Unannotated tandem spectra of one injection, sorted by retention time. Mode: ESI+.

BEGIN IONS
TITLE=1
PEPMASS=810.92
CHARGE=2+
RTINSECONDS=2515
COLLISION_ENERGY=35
666.08 30
666.95 8
680.10 98
681.06 15
682.10 5
722.71 32
727.73 11
736.35 94
737.12 100
738.25 6
787.90 16
788.62 18
793.20 15
994.52 10
1065.55 16
1066.59 9
1164.57 35
1165.59 26
1166.62 6
1221.55 14
1222.58 9
1223.67 5
END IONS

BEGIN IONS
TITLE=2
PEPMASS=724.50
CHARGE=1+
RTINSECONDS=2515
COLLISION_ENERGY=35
595.49 100
596.43 5
597.44 2
707.25 22
END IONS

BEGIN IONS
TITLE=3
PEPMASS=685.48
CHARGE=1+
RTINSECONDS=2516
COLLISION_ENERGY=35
243.30 3
313.51 2
317.27 13
571.72 11
572.72 46
573.50 100
574.59 7
667.52 2
END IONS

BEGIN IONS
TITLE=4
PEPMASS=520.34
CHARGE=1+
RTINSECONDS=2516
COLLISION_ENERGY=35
184.09 82
185.15 4
502.37 100
503.44 24
END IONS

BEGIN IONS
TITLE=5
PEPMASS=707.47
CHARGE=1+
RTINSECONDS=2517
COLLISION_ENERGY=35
317.18 6
595.50 100
596.47 22
END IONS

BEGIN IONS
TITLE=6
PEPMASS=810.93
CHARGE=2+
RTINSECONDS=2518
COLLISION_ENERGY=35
666.07 22
667.17 8
680.13 100
681.03 15
722.63 19
727.82 6
736.35 83
737.12 88
738.17 6
780.48 5
787.84 14
788.63 15
793.19 10
794.21 5
994.46 7
995.53 6
1065.58 14
1066.54 5
1164.52 33
1165.61 20
1221.63 12
1222.72 6
END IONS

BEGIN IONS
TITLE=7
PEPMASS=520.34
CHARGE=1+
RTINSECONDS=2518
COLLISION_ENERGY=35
184.13 70
185.31 3
502.36 100
503.47 31
END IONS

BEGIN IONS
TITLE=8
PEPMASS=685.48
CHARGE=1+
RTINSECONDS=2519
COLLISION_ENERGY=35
317.27 8
571.49 14
572.59 34
573.51 100
574.56 4
665.57 2
END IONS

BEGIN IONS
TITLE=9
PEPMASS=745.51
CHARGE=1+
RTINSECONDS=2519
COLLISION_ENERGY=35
261.33 6
313.35 5
317.24 22
467.23 9
468.62 8
554.54 11
572.91 32
573.53 100
574.61 12
601.78 5
602.63 30
603.69 20
614.02 5
615.56 6
647.02 19
656.12 9
707.58 6
709.33 9
711.45 7
726.37 20
727.30 12
729.18 8
END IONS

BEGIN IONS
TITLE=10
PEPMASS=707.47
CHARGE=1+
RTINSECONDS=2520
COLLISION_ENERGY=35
317.42 4
595.51 100
596.48 17
END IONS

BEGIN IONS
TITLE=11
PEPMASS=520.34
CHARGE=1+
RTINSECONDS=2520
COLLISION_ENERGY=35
184.08 52
185.08 2
502.42 100
503.46 22
END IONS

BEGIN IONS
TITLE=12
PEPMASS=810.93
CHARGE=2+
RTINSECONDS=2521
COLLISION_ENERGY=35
665.89 9
666.58 12
679.86 33
680.52 38
681.34 5
722.62 10
723.47 4
727.66 6
728.82 4
736.69 100
737.68 14
787.86 11
788.57 11
793.27 8
794.25 3
994.54 5
1065.58 9
1066.60 4
1164.55 15
1165.62 12
1221.59 6
1222.67 7
END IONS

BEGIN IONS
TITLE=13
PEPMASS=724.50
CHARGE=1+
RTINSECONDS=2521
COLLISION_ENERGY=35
317.46 3
335.35 2
595.47 100
596.54 5
597.59 3
707.43 24
END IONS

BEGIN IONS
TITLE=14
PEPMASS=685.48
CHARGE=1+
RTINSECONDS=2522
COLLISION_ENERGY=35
261.35 2
317.42 18
571.55 14
572.68 48
573.52 100
574.40 5
667.54 2
END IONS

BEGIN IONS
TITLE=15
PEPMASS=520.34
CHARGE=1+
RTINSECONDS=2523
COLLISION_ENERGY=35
184.19 44
185.22 3
502.46 100
503.48 21
END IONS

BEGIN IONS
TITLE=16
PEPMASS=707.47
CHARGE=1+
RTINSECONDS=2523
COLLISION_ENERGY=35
317.35 4
595.49 100
596.55 20
END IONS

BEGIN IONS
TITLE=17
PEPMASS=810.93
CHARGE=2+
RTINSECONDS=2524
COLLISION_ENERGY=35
456.29 2
666.16 20
667.12 5
671.32 3
680.14 57
681.07 12
722.65 14
727.64 5
728.59 4
736.65 100
737.60 18
788.08 14
793.09 7
793.90 3
994.53 5
1065.56 10
1066.57 4
1164.58 18
1165.55 10
1166.61 5
1221.54 7
1222.60 6
END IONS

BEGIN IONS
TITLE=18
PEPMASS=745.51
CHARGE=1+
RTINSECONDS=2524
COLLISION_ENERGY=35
261.29 3
313.26 9
317.23 11
371.65 4
411.00 6
467.31 5
507.27 6
542.08 5
572.71 10
573.55 100
575.69 4
600.89 4
602.52 46
603.63 8
607.40 11
633.36 6
634.40 4
647.18 10
672.30 6
694.05 10
727.07 28
729.40 9
END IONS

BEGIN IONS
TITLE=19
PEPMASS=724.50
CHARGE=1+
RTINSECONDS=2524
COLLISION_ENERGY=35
317.34 2
595.47 100
596.36 6
597.59 3
707.31 28
END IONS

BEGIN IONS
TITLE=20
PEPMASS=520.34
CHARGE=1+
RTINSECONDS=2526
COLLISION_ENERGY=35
184.11 50
502.39 100
503.51 28
END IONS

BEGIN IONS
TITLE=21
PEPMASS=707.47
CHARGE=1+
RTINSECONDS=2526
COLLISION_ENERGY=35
317.32 3
595.50 100
596.48 19
END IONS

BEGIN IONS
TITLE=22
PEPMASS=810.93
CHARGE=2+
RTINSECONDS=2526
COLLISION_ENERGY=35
439.12 3
666.15 19
666.96 5
680.08 64
681.01 13
722.25 9
722.96 9
727.61 8
736.63 100
737.60 18
788.16 12
788.96 4
793.62 9
994.52 5
1065.56 9
1066.70 4
1164.59 19
1165.70 11
1166.72 3
1221.57 9
1222.63 5
1223.77 4
END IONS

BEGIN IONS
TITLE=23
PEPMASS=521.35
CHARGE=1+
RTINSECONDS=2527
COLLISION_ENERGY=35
184.13 43
185.22 2
502.38 100
503.38 27
504.44 5
END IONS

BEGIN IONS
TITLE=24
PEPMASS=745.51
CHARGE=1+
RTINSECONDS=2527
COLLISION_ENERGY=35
243.40 3
313.55 5
317.19 15
335.10 4
336.51 4
393.35 5
411.59 5
467.19 4
572.96 15
573.61 100
574.31 7
600.44 3
602.40 10
603.52 6
631.51 3
632.48 3
633.17 6
647.82 3
658.80 4
673.10 3
680.27 7
727.13 23
END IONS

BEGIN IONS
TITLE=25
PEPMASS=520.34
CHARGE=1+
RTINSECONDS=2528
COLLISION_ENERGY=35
184.17 42
185.20 3
502.38 100
503.50 26
END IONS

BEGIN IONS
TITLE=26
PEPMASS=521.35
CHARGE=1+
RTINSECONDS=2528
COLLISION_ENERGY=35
184.18 41
185.14 2
502.43 100
503.46 28
504.52 5
END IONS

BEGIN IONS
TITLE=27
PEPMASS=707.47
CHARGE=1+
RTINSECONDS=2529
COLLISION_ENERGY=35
317.35 4
577.66 3
595.50 100
596.53 24
END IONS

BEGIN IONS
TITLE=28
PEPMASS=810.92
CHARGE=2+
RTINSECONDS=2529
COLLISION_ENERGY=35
666.12 29
667.02 6
679.88 57
680.58 47
722.68 25
723.50 6
727.78 9
736.46 100
737.10 76
738.09 8
788.20 28
789.19 8
793.12 13
794.10 9
994.53 6
1065.54 11
1066.60 7
1164.60 29
1165.60 14
1166.52 8
1221.58 15
1222.63 10
END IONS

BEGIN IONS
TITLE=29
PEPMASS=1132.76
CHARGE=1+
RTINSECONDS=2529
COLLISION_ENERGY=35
665.33 4
892.58 2
1043.48 6
1101.45 100
1102.53 5
END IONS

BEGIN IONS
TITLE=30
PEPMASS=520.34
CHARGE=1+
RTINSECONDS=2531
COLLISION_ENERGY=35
184.07 42
185.18 3
502.38 100
503.50 24
END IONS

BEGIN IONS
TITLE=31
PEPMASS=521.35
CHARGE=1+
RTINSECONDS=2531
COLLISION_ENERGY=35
184.18 40
185.12 3
502.39 100
503.41 29
504.54 4
END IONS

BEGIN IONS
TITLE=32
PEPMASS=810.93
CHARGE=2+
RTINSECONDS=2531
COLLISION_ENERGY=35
666.09 26
667.10 12
680.07 92
680.93 19
722.72 28
727.75 8
736.36 98
737.12 100
738.14 8
788.06 27
789.04 8
793.24 11
794.24 10
994.57 9
1065.56 15
1066.50 7
1164.54 30
1165.60 20
1166.56 6
1221.54 13
1222.58 8
1223.50 6
END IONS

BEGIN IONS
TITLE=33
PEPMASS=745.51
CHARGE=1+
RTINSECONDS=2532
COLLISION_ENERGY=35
310.48 4
313.57 7
317.20 18
335.06 4
398.45 4
449.50 5
467.49 9
571.85 4
572.69 7
573.48 100
574.34 6
602.49 17
603.51 7
607.02 5
609.53 4
632.67 5
644.77 6
655.37 3
663.38 4
694.14 5
708.09 4
727.31 8
END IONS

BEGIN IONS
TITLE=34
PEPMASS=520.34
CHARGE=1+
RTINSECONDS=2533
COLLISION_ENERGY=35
184.20 37
502.40 100
503.36 26
END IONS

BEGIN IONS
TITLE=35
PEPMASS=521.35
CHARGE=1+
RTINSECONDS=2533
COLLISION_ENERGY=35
184.11 37
185.18 3
502.42 100
503.39 29
504.44 6
END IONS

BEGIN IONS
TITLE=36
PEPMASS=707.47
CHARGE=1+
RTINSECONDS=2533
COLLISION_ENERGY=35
317.43 4
521.59 2
539.60 3
577.73 3
595.51 100
596.52 19
END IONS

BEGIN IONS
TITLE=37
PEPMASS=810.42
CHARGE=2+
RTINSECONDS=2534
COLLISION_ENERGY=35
666.14 19
667.08 4
680.09 63
681.16 15
722.65 20
723.71 4
727.44 4
728.11 6
736.69 100
737.57 21
788.12 16
789.11 6
793.49 13
994.50 5
995.51 4
1065.58 11
1066.49 3
1164.63 24
1165.63 14
1166.70 3
1221.60 9
1222.62 8
END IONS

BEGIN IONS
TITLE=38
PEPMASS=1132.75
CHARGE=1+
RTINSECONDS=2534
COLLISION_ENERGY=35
665.35 3
1043.11 4
1101.47 100
1102.47 5
END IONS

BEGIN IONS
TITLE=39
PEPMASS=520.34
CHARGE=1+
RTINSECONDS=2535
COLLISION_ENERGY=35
184.20 41
185.14 2
502.37 100
503.48 25
END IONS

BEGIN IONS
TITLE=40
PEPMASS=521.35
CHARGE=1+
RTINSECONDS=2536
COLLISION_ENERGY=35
184.11 40
185.16 2
502.39 100
503.38 32
504.40 6
END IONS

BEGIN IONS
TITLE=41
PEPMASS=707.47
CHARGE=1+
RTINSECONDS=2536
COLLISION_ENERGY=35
317.20 3
577.61 3
595.51 100
596.60 20
END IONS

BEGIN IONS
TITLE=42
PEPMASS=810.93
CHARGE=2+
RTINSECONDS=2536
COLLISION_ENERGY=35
308.30 6
666.12 31
667.09 8
679.83 73
680.53 48
681.55 10
722.66 24
727.88 7
736.45 100
737.07 96
738.21 9
788.06 35
789.20 6
793.17 11
794.03 6
994.49 7
1065.59 18
1066.56 6
1164.60 31
1165.61 19
1221.59 15
1222.62 11
END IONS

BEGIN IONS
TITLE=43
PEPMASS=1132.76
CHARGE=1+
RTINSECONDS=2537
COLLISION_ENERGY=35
665.37 2
1043.45 4
1083.72 3
1100.97 18
1101.57 100
1102.60 3
END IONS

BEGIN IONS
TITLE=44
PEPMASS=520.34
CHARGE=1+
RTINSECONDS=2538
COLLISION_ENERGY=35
184.09 40
185.11 2
502.40 100
503.49 24
END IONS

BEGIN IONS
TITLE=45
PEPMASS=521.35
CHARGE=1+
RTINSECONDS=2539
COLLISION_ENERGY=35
184.15 42
185.17 4
502.43 100
503.47 28
504.53 6
END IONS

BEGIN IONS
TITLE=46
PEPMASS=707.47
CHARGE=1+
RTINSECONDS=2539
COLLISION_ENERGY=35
317.37 4
595.50 100
596.61 21
END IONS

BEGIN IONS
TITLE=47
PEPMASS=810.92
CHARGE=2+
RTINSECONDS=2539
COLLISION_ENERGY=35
456.32 2
666.10 18
680.10 57
680.98 12
722.69 14
728.13 9
736.67 100
737.58 22
787.96 9
788.65 9
789.46 3
792.89 3
793.62 6
795.35 3
994.58 4
1065.51 10
1164.55 20
1165.57 11
1166.59 3
1221.62 10
1222.67 9
1223.64 3
END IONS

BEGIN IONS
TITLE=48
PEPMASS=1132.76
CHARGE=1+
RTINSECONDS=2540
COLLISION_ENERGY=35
1043.53 4
1101.41 100
1102.49 4
END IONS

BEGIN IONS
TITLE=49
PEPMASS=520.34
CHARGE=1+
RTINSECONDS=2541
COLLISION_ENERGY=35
184.16 43
502.37 100
503.41 30
END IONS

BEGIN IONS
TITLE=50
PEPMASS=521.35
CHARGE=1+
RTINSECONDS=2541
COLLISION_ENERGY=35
184.11 37
185.24 2
502.45 100
503.41 24
504.52 3
END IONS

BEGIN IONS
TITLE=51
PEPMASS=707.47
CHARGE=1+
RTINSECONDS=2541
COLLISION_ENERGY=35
317.35 3
335.34 2
595.51 100
596.50 23
689.41 2
END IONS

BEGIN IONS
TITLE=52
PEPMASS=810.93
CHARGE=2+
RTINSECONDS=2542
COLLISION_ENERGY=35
308.30 3
666.11 14
679.27 3
680.08 52
680.99 10
722.43 11
723.04 6
727.40 4
728.17 5
736.59 100
737.55 20
788.11 16
793.16 7
794.15 4
994.62 6
1065.57 5
1066.44 4
1164.56 17
1165.57 13
1166.56 5
1221.61 10
1222.65 7
END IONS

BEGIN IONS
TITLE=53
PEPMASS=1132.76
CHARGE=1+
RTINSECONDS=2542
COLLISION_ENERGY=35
1043.47 5
1101.43 100
1102.50 5
END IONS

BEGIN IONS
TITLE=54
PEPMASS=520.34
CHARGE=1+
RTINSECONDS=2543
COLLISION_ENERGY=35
184.14 39
185.18 2
502.38 100
503.49 28
END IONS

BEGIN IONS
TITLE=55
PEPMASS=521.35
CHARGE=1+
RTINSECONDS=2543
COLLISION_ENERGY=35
184.12 37
502.39 100
503.38 26
504.43 4
END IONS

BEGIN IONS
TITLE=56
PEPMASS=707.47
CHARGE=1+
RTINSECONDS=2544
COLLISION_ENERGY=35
317.29 3
595.54 100
596.65 17
613.56 2
END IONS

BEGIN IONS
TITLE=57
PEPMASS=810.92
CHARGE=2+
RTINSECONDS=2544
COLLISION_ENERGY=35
666.12 17
667.07 3
679.85 33
680.60 32
681.59 5
722.69 13
723.58 4
727.69 5
735.77 3
736.65 100
737.62 19
788.17 21
789.12 5
793.12 6
793.93 6
994.53 4
1065.43 8
1164.62 18
1165.56 8
1166.74 5
1221.67 7
1222.72 7
END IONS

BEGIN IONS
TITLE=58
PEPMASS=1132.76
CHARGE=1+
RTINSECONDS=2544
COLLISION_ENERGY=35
665.23 5
1043.46 3
1101.46 100
1102.65 4
END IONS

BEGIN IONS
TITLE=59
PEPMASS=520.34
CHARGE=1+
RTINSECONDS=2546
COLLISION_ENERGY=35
184.08 38
502.39 100
503.39 26
END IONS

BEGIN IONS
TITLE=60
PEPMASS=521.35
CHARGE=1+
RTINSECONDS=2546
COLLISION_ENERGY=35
184.09 44
185.11 3
502.44 100
503.40 30
504.42 5
END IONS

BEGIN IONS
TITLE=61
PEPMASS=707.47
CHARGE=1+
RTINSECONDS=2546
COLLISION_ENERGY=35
317.22 4
595.51 100
596.52 21
END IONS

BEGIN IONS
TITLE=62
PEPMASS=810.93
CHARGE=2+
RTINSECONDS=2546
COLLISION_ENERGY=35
666.10 15
679.86 36
680.55 28
681.62 4
722.62 10
723.64 4
727.61 3
728.37 3
736.69 100
737.56 20
788.16 18
789.15 3
792.74 4
793.55 7
994.48 5
1065.54 8
1066.60 4
1164.61 20
1165.62 11
1166.56 4
1221.59 8
1222.64 7
END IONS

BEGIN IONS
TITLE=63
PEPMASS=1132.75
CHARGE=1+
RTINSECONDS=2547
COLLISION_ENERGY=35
665.40 2
892.33 2
1043.46 7
1101.49 100
1102.63 5
END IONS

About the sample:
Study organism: Solanum melongena
Mass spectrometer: LTQ-FT (Thermo Fisher Scientific)
Sample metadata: tissue: flesh of fruit; cultivar: Senryounigou; organism: Solanum melongena
Title: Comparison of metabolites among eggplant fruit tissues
